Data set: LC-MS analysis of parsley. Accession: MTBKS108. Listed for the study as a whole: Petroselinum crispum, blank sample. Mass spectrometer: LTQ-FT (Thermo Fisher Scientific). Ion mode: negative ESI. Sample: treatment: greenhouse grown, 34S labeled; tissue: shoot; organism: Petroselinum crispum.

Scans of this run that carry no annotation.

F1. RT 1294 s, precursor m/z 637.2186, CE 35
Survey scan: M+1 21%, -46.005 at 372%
- large (25-100%): 295.191
- small (0-25%): 363.049	432.929	438.359	539.237	619.365

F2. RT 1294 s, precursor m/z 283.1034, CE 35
- large (25-100%): 237.108	268.068
- small (0-25%): 103.135	150.991	163.101	195.204	215.110	239.188	265.202	268.912

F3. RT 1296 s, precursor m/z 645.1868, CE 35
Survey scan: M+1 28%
- large (25-100%): 513.258	567.328	585.227
- small (0-25%): 349.275	381.185	421.174	453.214	464.229	543.550	603.276

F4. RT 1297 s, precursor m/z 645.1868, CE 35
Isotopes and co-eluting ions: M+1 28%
- large (25-100%): 415.282	587.221	605.190	615.170
- small (0-25%): 265.201	397.349	455.088	511.280	569.214	586.332

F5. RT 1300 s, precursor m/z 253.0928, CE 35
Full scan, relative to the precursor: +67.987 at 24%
- large (25-100%): 164.988	179.110	206.948	209.093
- small (0-25%): 122.898	124.968	153.051	181.076	191.108	210.800

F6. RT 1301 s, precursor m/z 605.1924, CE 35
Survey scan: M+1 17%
- large (25-100%): 543.296	573.366
- small (0-25%): 220.969	265.050	283.305	385.286	413.301	429.042	429.966	544.912

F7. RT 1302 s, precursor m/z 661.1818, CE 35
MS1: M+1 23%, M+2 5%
- large (25-100%): 471.270	585.263	629.159	643.218
- small (0-25%): 495.238	513.163	567.231	601.341	611.199	619.244

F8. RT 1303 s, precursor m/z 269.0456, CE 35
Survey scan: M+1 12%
- large (25-100%): 223.072	225.099
- small (0-25%): 148.928	150.965	181.153	182.942	201.146	224.024	226.176	227.246

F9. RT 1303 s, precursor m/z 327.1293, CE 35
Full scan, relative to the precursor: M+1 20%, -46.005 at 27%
- large (25-100%): 281.188
- small (0-25%): 118.963	191.124	237.104	309.353

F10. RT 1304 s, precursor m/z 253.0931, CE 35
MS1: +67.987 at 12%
- large (25-100%): 206.921	209.050	235.065
- small (0-25%): 89.043	119.006	133.178	165.080	179.043	181.057	237.132

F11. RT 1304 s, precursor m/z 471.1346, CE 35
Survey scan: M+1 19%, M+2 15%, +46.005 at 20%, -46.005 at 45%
- large (25-100%): 175.094	340.838	387.186	424.913
- small (0-25%): 191.016	366.986	411.208	425.667	453.084	454.061

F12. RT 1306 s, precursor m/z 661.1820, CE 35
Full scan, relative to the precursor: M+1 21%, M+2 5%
- large (25-100%): 471.188	585.214	629.246
- small (0-25%): 411.225	453.137	513.234	567.256	601.240	619.289	643.098

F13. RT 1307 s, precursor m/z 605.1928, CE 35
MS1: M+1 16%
- large (25-100%): 511.516	573.278
- small (0-25%): 173.178	265.264	269.168	397.357	424.140	475.250	501.139	586.712

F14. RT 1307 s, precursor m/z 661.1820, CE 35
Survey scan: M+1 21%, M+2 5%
- large (25-100%): 473.354	630.226	631.228
- small (0-25%): 471.301	514.179	569.290	586.113	587.323	621.280	645.270

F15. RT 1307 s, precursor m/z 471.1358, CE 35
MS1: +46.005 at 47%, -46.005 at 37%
- large (25-100%): 175.051	341.191	366.917	387.174	424.894
- small (0-25%): 309.086	373.350	383.421	411.496	452.777

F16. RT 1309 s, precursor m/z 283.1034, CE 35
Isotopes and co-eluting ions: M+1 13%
- large (25-100%): 237.100	268.158
- small (0-25%): 102.917	116.965	158.868	162.870	211.156	239.207	248.921	265.309

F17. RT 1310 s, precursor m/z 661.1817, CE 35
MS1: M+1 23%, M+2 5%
- large (25-100%): 473.170	631.089
- small (0-25%): 413.453	517.939	541.388	569.269	587.318	631.691	645.355	653.710

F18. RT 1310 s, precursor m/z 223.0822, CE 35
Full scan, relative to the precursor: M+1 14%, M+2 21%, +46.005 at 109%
- large (25-100%): 136.893	163.120
- small (0-25%): 160.954	177.018	181.153	204.823	208.196

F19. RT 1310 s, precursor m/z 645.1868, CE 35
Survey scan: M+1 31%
- large (25-100%): 568.282	586.290
- small (0-25%): 382.041	439.498	454.233	465.086	513.286	567.653	585.208	604.259

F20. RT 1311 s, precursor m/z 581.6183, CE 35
- large (25-100%): 254.028	299.258	348.043	400.181	408.900	483.528	491.080	537.176	557.038	563.673

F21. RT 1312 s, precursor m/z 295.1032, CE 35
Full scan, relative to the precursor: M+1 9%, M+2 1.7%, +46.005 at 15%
- large (25-100%): 89.021	100.957	113.026	115.006	118.957	133.064
- small (0-25%): 131.011	142.974	160.988	277.277

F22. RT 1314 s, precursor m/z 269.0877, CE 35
- large (25-100%): 223.152	225.142
- small (0-25%): 133.007	149.062	150.981	167.050	180.984	183.060	226.224	227.168

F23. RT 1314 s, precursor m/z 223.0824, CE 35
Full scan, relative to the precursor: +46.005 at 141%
- large (25-100%): 136.980	163.043
- small (0-25%): 74.953	134.920	150.992	160.997	176.968	180.999	195.040	205.042

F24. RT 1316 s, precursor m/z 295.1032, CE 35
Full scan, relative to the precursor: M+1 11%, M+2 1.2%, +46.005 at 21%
- large (25-100%): 88.982	101.019	113.043	114.979	118.963	132.991
- small (0-25%): 130.964	143.095	178.962	251.134

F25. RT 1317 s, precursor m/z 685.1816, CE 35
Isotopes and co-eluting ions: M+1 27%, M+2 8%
- large (25-100%): 582.081	667.420	668.238
- small (0-25%): 303.051	320.992	344.917	521.118	522.259	540.025	626.304

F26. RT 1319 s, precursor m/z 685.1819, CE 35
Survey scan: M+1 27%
- large (25-100%): 522.216	667.234	668.105
- small (0-25%): 304.158	521.354	540.273	581.403	582.349	625.388	626.181

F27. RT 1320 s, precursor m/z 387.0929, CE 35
- large (25-100%): 341.107
- small (0-25%): 123.071	137.913	153.003	191.101	197.013	225.035	267.024	297.051	343.222

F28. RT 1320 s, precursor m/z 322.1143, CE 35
- large (25-100%): 160.092	262.071	278.180
- small (0-25%): 99.971	101.012	142.044	161.071	201.860	276.132	304.114

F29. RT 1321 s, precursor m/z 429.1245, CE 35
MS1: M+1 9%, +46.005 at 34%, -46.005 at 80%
- large (25-100%): 383.024
- small (0-25%): 323.271	325.209	330.992	341.258	346.657	367.007	381.011	384.962	411.253

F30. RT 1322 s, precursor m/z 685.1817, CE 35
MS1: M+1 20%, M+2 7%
- large (25-100%): 667.133
- small (0-25%): 303.004	321.151	345.067	362.955	479.089	521.233	539.046	581.219	625.262

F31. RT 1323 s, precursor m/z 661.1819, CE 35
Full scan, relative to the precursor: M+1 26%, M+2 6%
- large (25-100%): 471.267	472.273	630.070
- small (0-25%): 514.146	540.163	568.216	585.332	586.345	643.347	644.300

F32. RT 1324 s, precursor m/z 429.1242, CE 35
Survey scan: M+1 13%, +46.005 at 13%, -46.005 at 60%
- large (25-100%): 383.170
- small (0-25%): 158.933	191.234	245.116	304.219	324.961	331.133	341.371	385.117	410.966

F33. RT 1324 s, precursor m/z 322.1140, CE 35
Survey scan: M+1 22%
- large (25-100%): 141.923	160.087	262.165
- small (0-25%): 98.085	100.026	202.040	275.888	278.039	280.346	304.139

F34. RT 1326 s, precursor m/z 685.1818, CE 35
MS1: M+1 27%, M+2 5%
- large (25-100%): 667.157
- small (0-25%): 303.060	320.952	345.023	362.949	521.178	539.153	581.123	625.259	655.325

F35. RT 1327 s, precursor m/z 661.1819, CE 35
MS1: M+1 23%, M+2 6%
- large (25-100%): 471.186	472.326	586.337	630.243	644.327
- small (0-25%): 513.662	540.134	602.250	620.271	629.264

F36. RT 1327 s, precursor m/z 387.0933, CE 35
- large (25-100%): 341.112
- small (0-25%): 122.917	137.865	153.134	175.008	197.149	225.064	267.059	343.130	369.139

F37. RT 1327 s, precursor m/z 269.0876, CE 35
- large (25-100%): 148.960	167.084	223.084	225.080
- small (0-25%): 131.077	132.930	150.999	183.167	201.190	251.022

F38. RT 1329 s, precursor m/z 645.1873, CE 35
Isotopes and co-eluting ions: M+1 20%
- large (25-100%): 513.215	567.161	585.226
- small (0-25%): 305.267	377.155	435.007	453.168	516.299	603.279	613.408

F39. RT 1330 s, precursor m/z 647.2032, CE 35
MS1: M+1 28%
- large (25-100%): 415.142	587.249	605.284	615.322
- small (0-25%): 221.219	265.140	283.246	397.277	515.203	585.884

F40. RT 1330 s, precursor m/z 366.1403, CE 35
- large (25-100%): 127.956	330.283
- small (0-25%): 175.030	253.988	281.910	292.031	321.659	322.315	337.758	347.894

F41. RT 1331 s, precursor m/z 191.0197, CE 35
- large (25-100%): 110.964	173.015
- small (0-25%): 84.992	86.992	93.015	109.050	127.023	129.014	146.894	171.011

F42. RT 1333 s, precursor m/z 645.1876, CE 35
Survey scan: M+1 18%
- large (25-100%): 513.210	567.297	585.140
- small (0-25%): 421.165	435.166	453.180	555.265	566.594	603.191	613.087

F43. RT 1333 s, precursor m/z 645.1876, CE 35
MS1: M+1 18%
- large (25-100%): 415.150	587.214	605.269	615.174
- small (0-25%): 265.135	397.093	485.267	511.456	515.139	596.952

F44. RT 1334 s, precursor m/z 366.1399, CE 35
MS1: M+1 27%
- large (25-100%): 128.052	330.192
- small (0-25%): 161.055	193.052	291.805	306.162	319.867	322.144	323.184	348.057

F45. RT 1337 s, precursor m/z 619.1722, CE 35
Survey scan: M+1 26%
- large (25-100%): 429.152	471.186	543.226	587.299	601.454
- small (0-25%): 393.375	411.058	453.232	525.282	531.213

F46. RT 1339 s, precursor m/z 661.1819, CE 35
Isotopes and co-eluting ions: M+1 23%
- large (25-100%): 471.220	585.290	629.163
- small (0-25%): 435.104	453.211	513.231	567.242	601.087	619.225	643.104

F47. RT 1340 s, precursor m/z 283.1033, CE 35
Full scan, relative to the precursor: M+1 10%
- large (25-100%): 237.119
- small (0-25%): 102.889	150.014	209.127	239.029	239.777	249.124	252.933	265.081	268.076

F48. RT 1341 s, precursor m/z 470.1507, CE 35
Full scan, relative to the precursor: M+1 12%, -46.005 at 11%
- large (25-100%): 341.107
- small (0-25%): 254.147	332.152	337.978	372.157	386.155	424.002	426.079	447.165	452.011

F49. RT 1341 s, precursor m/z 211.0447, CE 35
- large (25-100%): 139.017	192.930
- small (0-25%): 76.952	87.032	121.120	122.973	149.070	165.031	182.945

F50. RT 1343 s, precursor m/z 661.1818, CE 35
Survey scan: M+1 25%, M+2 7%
- large (25-100%): 471.258	585.156	629.336
- small (0-25%): 411.145	453.224	513.228	567.379	601.290	619.200	643.219

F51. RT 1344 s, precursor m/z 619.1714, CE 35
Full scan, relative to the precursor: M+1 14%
- large (25-100%): 429.265	471.225	543.188	587.217	601.204
- small (0-25%): 421.342	453.218	489.889	525.166	575.413

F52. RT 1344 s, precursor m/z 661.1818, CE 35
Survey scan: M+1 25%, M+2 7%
- large (25-100%): 472.341	587.235	630.249	631.260	645.314
- small (0-25%): 455.337	473.326	496.967	586.237	644.359

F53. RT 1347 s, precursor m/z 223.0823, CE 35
- large (25-100%): 137.047	163.073
- small (0-25%): 74.935	134.923	161.041	164.928	177.118	178.979	192.873	205.125

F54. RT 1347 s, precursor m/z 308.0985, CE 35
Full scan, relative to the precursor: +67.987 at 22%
- large (25-100%): 128.007	254.157	272.162	290.202
- small (0-25%): 142.874	161.994	178.974	214.951	264.224	264.991

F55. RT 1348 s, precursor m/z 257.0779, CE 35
- large (25-100%): 127.995
- small (0-25%): 152.174	165.903	166.943	173.076	194.947	229.128	239.184

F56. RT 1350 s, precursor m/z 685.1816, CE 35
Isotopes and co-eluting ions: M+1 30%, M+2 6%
- large (25-100%): 668.126
- small (0-25%): 303.967	521.040	522.358	581.056	582.309	625.075	626.294	644.100	666.968

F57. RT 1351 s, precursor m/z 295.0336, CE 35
- large (25-100%): 127.967	133.055
- small (0-25%): 89.046	101.007	112.976	114.942	118.918	249.102	251.173	277.059

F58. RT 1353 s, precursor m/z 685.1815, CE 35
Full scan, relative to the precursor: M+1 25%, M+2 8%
- large (25-100%): 581.305	667.082	668.146
- small (0-25%): 321.230	521.095	522.083	539.902	582.213	625.570	626.331

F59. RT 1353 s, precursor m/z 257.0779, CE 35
- large (25-100%): 127.971
- small (0-25%): 110.923	150.949	166.988	169.001	172.787	211.253	212.987	229.245	239.150

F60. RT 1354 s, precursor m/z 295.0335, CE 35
- large (25-100%): 128.037	133.060
- small (0-25%): 101.045	113.102	115.105	118.859	143.095	187.105	251.007	276.962

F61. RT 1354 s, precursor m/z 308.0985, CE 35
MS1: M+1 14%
- large (25-100%): 127.961	254.144	272.075	290.074
- small (0-25%): 143.064	162.046	179.140	262.002	263.003	264.077

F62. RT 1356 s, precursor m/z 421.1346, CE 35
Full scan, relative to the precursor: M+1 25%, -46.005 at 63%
- large (25-100%): 374.991
- small (0-25%): 191.019	202.920	317.056	322.851	329.130	333.128	336.942	358.962	403.110

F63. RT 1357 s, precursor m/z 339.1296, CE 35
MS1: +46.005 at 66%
- large (25-100%): 207.145	293.060
- small (0-25%): 101.063	160.849	179.085	241.031	279.144	295.240	321.109	324.320

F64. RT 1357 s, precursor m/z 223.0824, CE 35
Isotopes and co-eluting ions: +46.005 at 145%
- large (25-100%): 136.894	163.106
- small (0-25%): 74.894	135.075	161.004	177.176	179.138	181.078	192.956	204.860

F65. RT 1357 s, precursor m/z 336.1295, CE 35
- large (25-100%): 128.117	276.322	277.035	289.972
- small (0-25%): 156.825	173.999	244.037	254.288	292.322	317.955

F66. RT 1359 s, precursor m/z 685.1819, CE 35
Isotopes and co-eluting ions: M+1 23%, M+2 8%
- large (25-100%): 521.178	667.232
- small (0-25%): 217.118	303.118	321.002	345.146	363.177	539.103	581.250	625.229

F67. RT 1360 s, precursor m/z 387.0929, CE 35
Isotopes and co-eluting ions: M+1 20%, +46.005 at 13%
- large (25-100%): 152.971	197.078	225.076	341.150
- small (0-25%): 123.027	138.023	258.087	266.963	327.041	369.079

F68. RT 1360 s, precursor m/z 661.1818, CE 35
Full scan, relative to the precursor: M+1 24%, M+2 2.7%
- large (25-100%): 471.178	472.266	586.369	629.162	630.157	644.112
- small (0-25%): 513.209	514.370	540.156	601.920

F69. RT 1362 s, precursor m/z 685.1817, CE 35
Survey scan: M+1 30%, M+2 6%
- large (25-100%): 667.154
- small (0-25%): 303.215	321.223	344.988	363.196	437.047	521.215	539.139	581.292	625.086

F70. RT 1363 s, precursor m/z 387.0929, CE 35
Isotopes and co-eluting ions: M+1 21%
- large (25-100%): 152.951	225.007	267.108	341.239
- small (0-25%): 123.068	138.043	160.955	197.023	327.137	343.016

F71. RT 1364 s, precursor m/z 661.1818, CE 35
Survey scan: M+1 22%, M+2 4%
- large (25-100%): 471.196	472.284	540.197	586.297	630.126	644.197
- small (0-25%): 514.273	568.074	585.321	629.169

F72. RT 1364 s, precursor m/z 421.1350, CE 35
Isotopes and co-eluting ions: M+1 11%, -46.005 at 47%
- large (25-100%): 375.074
- small (0-25%): 165.181	191.073	259.057	283.352	295.136	333.009	337.030	357.427	403.073

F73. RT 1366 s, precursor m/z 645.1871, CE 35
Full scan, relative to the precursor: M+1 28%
- large (25-100%): 513.235	567.191	585.155
- small (0-25%): 321.268	435.156	453.295	471.289	494.965	585.868	603.243

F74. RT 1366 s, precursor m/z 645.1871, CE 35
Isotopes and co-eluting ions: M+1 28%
- large (25-100%): 397.150	529.467	587.197	605.390	615.166
- small (0-25%): 415.254	455.097	514.600	555.227	629.374

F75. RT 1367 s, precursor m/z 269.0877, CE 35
- large (25-100%): 149.050	223.090	225.035
- small (0-25%): 150.998	183.093	201.050	224.371	226.122	227.150	251.161

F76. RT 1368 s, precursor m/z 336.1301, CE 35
- large (25-100%): 128.009	277.112	290.038
- small (0-25%): 107.125	118.969	125.922	199.910	245.967	292.301	308.088

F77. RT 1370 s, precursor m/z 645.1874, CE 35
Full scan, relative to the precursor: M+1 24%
- large (25-100%): 513.156	567.216	585.242
- small (0-25%): 381.280	435.118	453.279	535.246	554.309	584.609	603.446

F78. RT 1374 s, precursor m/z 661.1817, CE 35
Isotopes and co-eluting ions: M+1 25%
- large (25-100%): 471.276	585.248	629.261	643.259
- small (0-25%): 411.352	453.260	513.223	567.210	601.364	619.215

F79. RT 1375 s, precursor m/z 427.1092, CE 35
- large (25-100%): 383.190
- small (0-25%): 181.217	279.265	295.321	323.193	335.305	337.127	381.210	408.928	409.980

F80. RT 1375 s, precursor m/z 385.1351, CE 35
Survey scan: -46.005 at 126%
- large (25-100%): 339.279
- small (0-25%): 223.094	233.002	237.966	265.330	282.921	297.017	341.246	365.233	367.078

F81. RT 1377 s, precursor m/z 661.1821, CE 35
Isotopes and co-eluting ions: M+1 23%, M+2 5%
- large (25-100%): 471.125	585.149	629.307
- small (0-25%): 453.384	495.224	513.200	567.268	601.292	619.256	643.312

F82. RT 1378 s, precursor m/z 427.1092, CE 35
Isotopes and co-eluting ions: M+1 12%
- large (25-100%): 383.243
- small (0-25%): 133.959	165.071	268.107	275.060	341.292	342.974	367.166	381.229

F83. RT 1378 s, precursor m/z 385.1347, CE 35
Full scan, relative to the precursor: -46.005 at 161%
- large (25-100%): 339.201
- small (0-25%): 179.068	222.999	283.184	299.225	299.919	340.925	343.031	356.988	367.228

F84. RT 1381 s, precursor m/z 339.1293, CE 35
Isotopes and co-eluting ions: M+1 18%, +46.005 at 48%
- large (25-100%): 178.962	295.201
- small (0-25%): 112.993	119.060	125.047	143.087	161.043	195.925	297.073	323.295

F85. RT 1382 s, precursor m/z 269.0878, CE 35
- large (25-100%): 223.025	225.035
- small (0-25%): 149.026	151.055	181.135	183.014	201.021	226.250	227.083	251.157

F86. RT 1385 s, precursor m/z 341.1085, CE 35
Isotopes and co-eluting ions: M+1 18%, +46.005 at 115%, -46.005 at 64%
- large (25-100%): 178.970	295.107	322.993
- small (0-25%): 101.076	112.875	118.839	130.942	143.004	161.190	297.066

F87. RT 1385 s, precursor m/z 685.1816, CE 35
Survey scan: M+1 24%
- large (25-100%): 668.149
- small (0-25%): 316.782	322.076	521.147	522.271	527.030	582.020	626.289	663.681	667.204

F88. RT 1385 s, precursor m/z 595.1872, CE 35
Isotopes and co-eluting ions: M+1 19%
- large (25-100%): 393.105	450.857	511.193	531.150	533.260	549.126	565.375	577.421
- small (0-25%): 434.085	435.359

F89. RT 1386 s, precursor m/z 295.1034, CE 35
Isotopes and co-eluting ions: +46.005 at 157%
- large (25-100%): 132.983	251.167	277.037
- small (0-25%): 88.931	113.048	115.004	160.926	211.147	222.979	248.953

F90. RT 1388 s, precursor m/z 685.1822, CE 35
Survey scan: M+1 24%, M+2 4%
- large (25-100%): 668.163
- small (0-25%): 217.953	521.340	522.262	539.951	581.327	582.206	625.170	626.287	667.135

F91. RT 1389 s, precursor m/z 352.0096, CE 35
- large (25-100%): 308.094
- small (0-25%): 259.958	262.143	264.046	280.242	306.019	307.341	316.270	334.117

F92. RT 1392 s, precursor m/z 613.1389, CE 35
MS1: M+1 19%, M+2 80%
- large (25-100%): 272.056	306.125	308.328	340.039	484.281
- small (0-25%): 178.997	254.130	286.093	304.315	595.253

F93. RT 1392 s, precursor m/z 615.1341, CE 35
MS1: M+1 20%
- large (25-100%): 272.134	306.224	308.097	341.981
- small (0-25%): 254.080	290.056	309.140	324.196	486.204	597.195

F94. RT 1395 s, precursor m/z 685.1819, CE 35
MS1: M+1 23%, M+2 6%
- large (25-100%): 667.201
- small (0-25%): 217.026	303.106	321.157	345.135	363.120	521.275	539.218	581.195	625.309

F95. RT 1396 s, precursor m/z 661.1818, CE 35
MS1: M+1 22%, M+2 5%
- large (25-100%): 471.242	472.143	540.129	586.305	630.243	644.265
- small (0-25%): 496.248	514.369	568.318	629.255

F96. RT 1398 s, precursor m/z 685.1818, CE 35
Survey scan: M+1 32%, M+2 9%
- large (25-100%): 521.154	667.174
- small (0-25%): 217.032	303.120	321.098	344.837	537.186	539.065	581.185	625.109

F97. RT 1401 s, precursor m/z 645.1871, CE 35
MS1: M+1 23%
- large (25-100%): 513.180	585.272
- small (0-25%): 411.217	435.151	453.183	495.010	543.242	567.198	603.344	613.283

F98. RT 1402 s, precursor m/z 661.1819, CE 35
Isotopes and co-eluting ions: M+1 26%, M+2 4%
- large (25-100%): 471.190	472.198	514.183	540.132	586.195	629.295	630.236	644.135
- small (0-25%): 500.057	620.387

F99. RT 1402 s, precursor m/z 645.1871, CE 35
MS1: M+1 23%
- large (25-100%): 587.326	605.224	615.063
- small (0-25%): 265.001	397.154	415.093	493.050	555.168	597.204	629.329

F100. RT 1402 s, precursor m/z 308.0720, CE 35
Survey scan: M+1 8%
- large (25-100%): 254.110	272.141	290.121
- small (0-25%): 128.054	142.980	161.959	179.087	197.040	210.126	264.058
